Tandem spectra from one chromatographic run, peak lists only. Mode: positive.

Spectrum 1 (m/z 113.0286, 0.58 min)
50.0126 41
55.9326 100
56.9789 61
57.9335 85
58.9937 28
66.0298 36
66.0468 6
67.9714 11
68.9786 17

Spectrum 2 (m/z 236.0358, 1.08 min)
51.0184 21
53.0324 14
54.0267 16
60.0727 10
65.0311 100
68.9717 26
77.0291 20
78.0336 12
108.9983 29
140.0300 13

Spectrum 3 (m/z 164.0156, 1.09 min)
50.0083 17
51.0175 74
56.9716 58
63.0151 25
64.0111 16
65.0310 37
67.0329 21
68.9711 100
74.0067 18
86.0052 18

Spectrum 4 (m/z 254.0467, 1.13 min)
54.0273 23
65.0306 100
66.0395 55
68.9714 21
77.0285 37
93.0492 39
104.0375 15
108.9993 68
118.0493 18
136.0066 20

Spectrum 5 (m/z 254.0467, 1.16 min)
53.0322 39
63.0137 28
65.0295 100
77.0266 59
92.0367 38
93.0463 28
108.9963 26
114.0307 23
115.0359 73
139.0387 34

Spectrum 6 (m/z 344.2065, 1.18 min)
51.0151 17
55.0474 49
67.0460 19
69.0621 21
77.0291 100
79.0446 35
91.0437 48
93.0585 14
105.0568 54
119.0213 45

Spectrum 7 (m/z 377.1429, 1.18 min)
91.0443 33
103.0416 61
130.0498 60
132.0640 33
145.0585 32
146.0659 37
156.0398 63
157.0583 100
171.0585 100
186.0805 38

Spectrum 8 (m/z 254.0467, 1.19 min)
65.0308 51
70.0559 19
71.0527 26
77.0303 30
79.0439 23
91.0439 34
103.0439 20
105.0557 18
120.0307 100
140.0335 22

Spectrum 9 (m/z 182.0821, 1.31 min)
51.0171 51
52.0245 15
63.0171 33
75.0146 38
77.0309 100
89.0283 15
101.0274 44
102.0338 26
127.0399 48
128.0334 14

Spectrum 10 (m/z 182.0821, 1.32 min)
51.0216 78
52.0285 39
63.0224 27
74.0128 28
75.0227 57
76.0305 49
77.0373 100
89.0360 77
113.0342 34
127.0503 30

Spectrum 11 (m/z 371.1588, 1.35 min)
69.0592 50
71.0474 52
77.0299 76
79.0435 44
80.0516 44
91.0431 68
96.0768 42
105.0589 63
164.0743 100
197.0469 46

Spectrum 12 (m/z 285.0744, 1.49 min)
50.0145 59
65.0369 63
89.0382 72
90.0441 42
96.0210 55
115.0517 60
118.0395 100
129.0674 35
139.0502 66
169.0620 39

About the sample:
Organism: Antarctic bacteria
Acquired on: Agilent QTOF
Sample: medium: IMA; treatment: sodium nitroprusside (SNP)
Data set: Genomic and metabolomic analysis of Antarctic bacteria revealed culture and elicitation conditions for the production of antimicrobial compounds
